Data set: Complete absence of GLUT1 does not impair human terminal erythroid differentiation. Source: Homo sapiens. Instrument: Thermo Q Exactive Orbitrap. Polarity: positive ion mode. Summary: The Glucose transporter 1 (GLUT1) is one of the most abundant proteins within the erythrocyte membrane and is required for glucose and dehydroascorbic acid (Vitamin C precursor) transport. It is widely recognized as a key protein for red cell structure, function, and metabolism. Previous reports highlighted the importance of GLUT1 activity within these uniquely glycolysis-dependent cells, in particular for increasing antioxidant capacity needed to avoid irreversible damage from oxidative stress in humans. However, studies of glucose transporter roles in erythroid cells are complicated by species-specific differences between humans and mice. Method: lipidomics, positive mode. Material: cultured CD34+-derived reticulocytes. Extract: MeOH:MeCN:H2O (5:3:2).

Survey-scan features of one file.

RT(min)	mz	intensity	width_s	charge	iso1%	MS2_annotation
3.03	757.6204	1.3e6	6	-	-	SM 38:2;O2, C43H85N2O6P [M+H]+
3.03	748.5798	8.8e5	8	-	-
3.03	894.6657	6.4e5	5	1	65
3.03	848.5554	5.3e5	5	-	-
3.03	825.5555	2.0e5	8	-	-
3.03	790.6077	1.9e5	8	-	-
3.05	768.5524	2.8e7	5	1	47
3.05	820.6179	7.2e6	8	1	58
3.05	774.5987	6.3e6	5	1	47
3.05	1235.8423	6.1e6	5	1	86
3.05	782.6036	2.0e6	5	1	45
3.05	790.5345	1.2e6	4	1	45
3.05	862.6298	9.6e5	5	1	50
3.05	878.6706	7.1e5	8	1	68
3.05	429.3719	7.1e5	8	-	-
3.05	627.5340	6.5e5	5	-	-
3.05	832.6508	5.9e5	8	-	-
3.05	772.5237	5.5e5	8	1	51
3.05	758.6037	3.0e5	6	1	62
3.05	826.6041	2.7e5	8	-	-
3.08	746.6044	3.9e7	4	1	47
3.08	809.6516	6.3e6	5	1	52
3.08	776.5571	3.1e6	8	1	46
3.08	804.6571	3.1e6	4	1	46
3.08	794.5679	2.9e6	9	1	51
3.08	744.5526	1.9e6	5	1	44
3.08	738.5416	7.6e5	5	-	-
3.08	808.6205	4.2e5	5	-	-
3.08	847.6371	3.6e5	5	-	-
3.08	802.5717	3.6e5	10	1	61
3.08	764.5576	3.3e5	5	-	-
3.08	800.6133	3.0e5	4	-	-
3.10	796.6192	2.7e7	5	1	49
3.10	772.6200	1.8e7	4	1	48
3.10	822.6348	9.8e6	6	1	53	PC O-40:5, C48H88NO7P [M+H]+
3.10	610.1834	4.9e6	4	-	-
3.10	854.6722	2.3e6	5	1	54
3.10	702.5421	1.5e6	5	-	-
3.10	830.6723	1.5e6	6	-	-
3.10	835.6668	9.7e5	4	1	59
3.10	880.6876	8.8e5	5	1	54
3.10	449.3368	7.0e5	9	1	31
3.10	820.5833	6.3e5	5	-	-
3.10	844.6170	2.8e5	10	1	64
3.10	383.3303	2.0e5	6	-	-
3.12	752.5580	1.9e7	5	1	47
3.12	788.6147	1.6e7	5	1	51	C44H87NO8P+
3.12	778.5732	5.8e6	6	1	49
3.12	838.6302	3.6e6	5	1	51
3.12	785.6521	2.8e6	6	1	51	SM 40:2;O2, C45H89N2O6P [M+H]+
3.12	728.5580	1.5e6	4	1	38	C41H79NO7P+
3.12	846.6656	1.1e6	9	-	-
3.12	800.5550	3.7e5	6	1	47
3.12	203.1127	3.6e5	42	-	-
3.12	896.6819	3.1e5	5	-	-
3.12	864.6431	2.4e5	6	-	-	PC 42:5, C50H90NO8P [M+H]+
3.12	611.5393	2.0e5	5	-	-
3.14	811.6676	1.1e7	5	1	51
3.14	848.6505	1.8e6	5	1	53
3.14	797.5878	8.5e5	8	-	-
3.14	804.5875	2.6e5	9	1	47	C45H84NNaO7P+
3.16	721.5061	2.0e7	5	1	51
3.16	663.4532	2.0e7	5	-	-	C42H64O4P+
3.16	837.6831	1.5e6	5	-	-
3.16	833.6496	9.2e5	5	1	54	C47H91N2O6P [M+Na]+
3.16	874.6670	3.3e5	5	1	48	PC O-44:7, C52H92NO7P [M+H]+
3.16	140.9857	1.9e5	55	-	-
3.18	824.6476	1.9e6	9	1	48
3.18	685.2043	3.8e5	6	-	-
3.18	263.1701	1.9e5	41	-	-
3.20	780.5896	2.7e6	9	1	50
3.20	850.6674	1.1e6	5	1	54
3.20	783.6073	3.2e5	7	-	-
3.23	813.6806	3.0e6	9	1	54	SM 42:2;O2, C47H93N2O6P [M+H]+
3.23	876.6837	6.1e5	5	1	58
3.25	839.6963	2.4e5	9	-	-	SM 44:3;O2, C49H95N2O6P [M+H]+
3.25	219.0904	2.1e5	34	-	-
3.29	878.6990	2.8e5	5	1	57	PC O-44:5, C52H96NO7P [M+H]+
3.31	815.6999	2.2e5	4	1	51
3.44	699.5960	2.5e5	4	-	-
3.51	381.1673	2.3e5	72	-	-
3.53	441.2248	2.2e5	94	1	28
3.55	399.1779	5.1e5	47	1	24
3.66	796.7384	3.9e5	4	1	58
3.68	810.7539	3.1e5	4	-	-
3.71	824.7696	4.0e5	4	-	-
3.71	478.3892	2.8e5	102	1	30
3.73	338.3417	3.4e5	103	-	-	C22H44NO+
3.84	197.2013	1.7e6	93	1	13	C12H25N2+
3.84	183.1857	1.5e6	88	1	12
3.84	484.2695	1.3e6	81	-	-	C28H38NO6+
3.84	418.2587	1.0e6	89	1	26	C24H36NO5+
3.84	251.1642	4.1e5	84	1	17	C15H23O3+
3.84	479.3198	3.0e5	84	-	-
3.86	437.2729	4.2e5	81	-	-
3.86	467.2622	2.0e5	82	-	-
3.95	155.1543	7.4e5	89	1	10
3.99	256.2634	1.2e6	80	-	-	C16H34NO+
3.99	191.1066	7.9e5	86	-	-
3.99	130.1592	6.2e5	95	-	-	C8H20N+
3.99	141.1386	4.0e5	88	-	-
4.03	284.2948	6.7e5	82	1	20
4.03	526.3165	3.1e5	82	-	-	C31H44NO6+
4.06	257.2668	2.0e5	80	-	-
4.08	419.2428	4.6e5	81	1	24
4.12	376.2119	3.8e6	82	1	23	Bisphenol A (2,3-dihydroxypropyl) glycidyl ether, C21H26O5 [M+NH4]+
4.12	436.2694	1.6e6	81	-	-	C24H38NO6+
4.12	478.3164	9.9e5	88	-	-
4.12	169.1700	8.2e5	86	-	-
4.12	359.2048	6.7e5	93	-	-
4.12	418.2225	3.2e5	85	-	-	C23H32NO6+
4.12	436.2336	2.8e5	78	-	-	C23H34NO7+
4.14	209.1172	2.7e6	85	1	13	C12H17O3+
4.14	466.2590	6.0e5	86	-	-	C28H36NO5+
4.14	135.0805	4.2e5	84	-	-	C9H11O+
4.14	485.2729	4.1e5	80	-	-
4.14	448.2691	1.9e5	77	1	27
4.19	394.2224	4.2e6	85	1	23	C21H28O6 [M+NH4]+
4.19	377.1965	4.3e5	84	1	23
4.23	239.1061	2.1e5	18	-	-
4.34	153.1386	1.1e6	82	-	-
4.60	290.0816	3.1e5	63	1	14
4.60	138.0914	1.8e5	104	-	-
4.64	247.0507	5.2e5	69	-	-
4.66	358.2013	2.7e6	94	-	-	C21H28NO4+
4.77	132.1384	4.0e6	111	1	8	C7H18NO+
4.77	146.1540	4.5e5	112	1	9	C8H20NO+
4.77	263.2694	4.0e5	20	1	14
4.79	249.2537	1.0e6	8	1	14
4.79	235.2381	9.5e5	8	1	15
4.79	199.9992	9.1e5	8	1	5
4.79	200.0595	6.4e5	5	-	-
4.79	219.0303	6.1e5	8	-	-
4.79	203.1129	5.5e5	5	-	-
4.79	181.0146	5.3e5	6	1	6
4.79	261.1810	5.1e5	6	-	-
4.79	219.0905	5.0e5	5	1	14
4.79	140.9858	4.2e5	8	-	-
4.79	184.0820	4.1e5	6	-	-
4.79	204.9951	2.7e5	5	-	-
4.79	263.1705	2.4e5	6	-	-
4.79	260.1172	2.1e5	6	-	-
4.79	244.1395	2.0e5	6	-	-
4.79	224.0260	2.0e5	6	-	-
4.79	160.0168	1.9e5	8	-	-
4.82	199.0013	2.6e6	6	1	7
4.82	139.9880	1.5e6	6	1	4
4.82	256.2747	1.5e6	5	1	17	C15H34N3+
4.82	218.0323	9.5e5	6	1	7
4.82	159.0190	8.5e5	6	-	-
4.82	282.2905	4.8e5	6	-	-	C17H36N3+
4.82	178.0500	4.2e5	6	-	-
4.82	161.0144	3.6e5	6	-	-
4.82	197.0222	3.3e5	6	-	-
4.82	184.1810	3.2e5	6	-	-	C10H22N3+
4.82	158.0112	2.9e5	6	-	-
4.82	140.9957	2.7e5	5	-	-
4.82	155.9955	2.7e5	6	-	-
4.82	238.0615	2.4e5	5	-	-
4.82	157.9747	2.4e5	6	-	-
4.82	175.0014	2.2e5	5	-	-
4.84	198.2092	4.6e6	4	2	26
4.84	395.4110	3.3e6	5	1	26
4.84	146.1652	2.4e6	5	1	8	spermidine, C7H19N3 [M+H]+
4.84	227.2231	1.7e6	5	1	13	C12H27N4+
4.84	245.2337	5.9e5	5	1	12	N1-acetylspermine, C12H28N4O [M+H]+
4.84	158.1653	5.1e5	6	1	9	C8H20N3+
4.84	233.1496	2.7e5	5	-	-
4.84	215.2232	2.3e5	5	-	-	C11H27N4+
4.84	279.2544	2.2e5	5	-	-
4.84	202.2278	1.9e5	6	-	-
4.86	277.1759	3.4e6	5	1	12	C12H25N2O5+
4.86	154.1203	2.6e5	8	-	-
4.86	164.9206	2.2e5	6	-	-
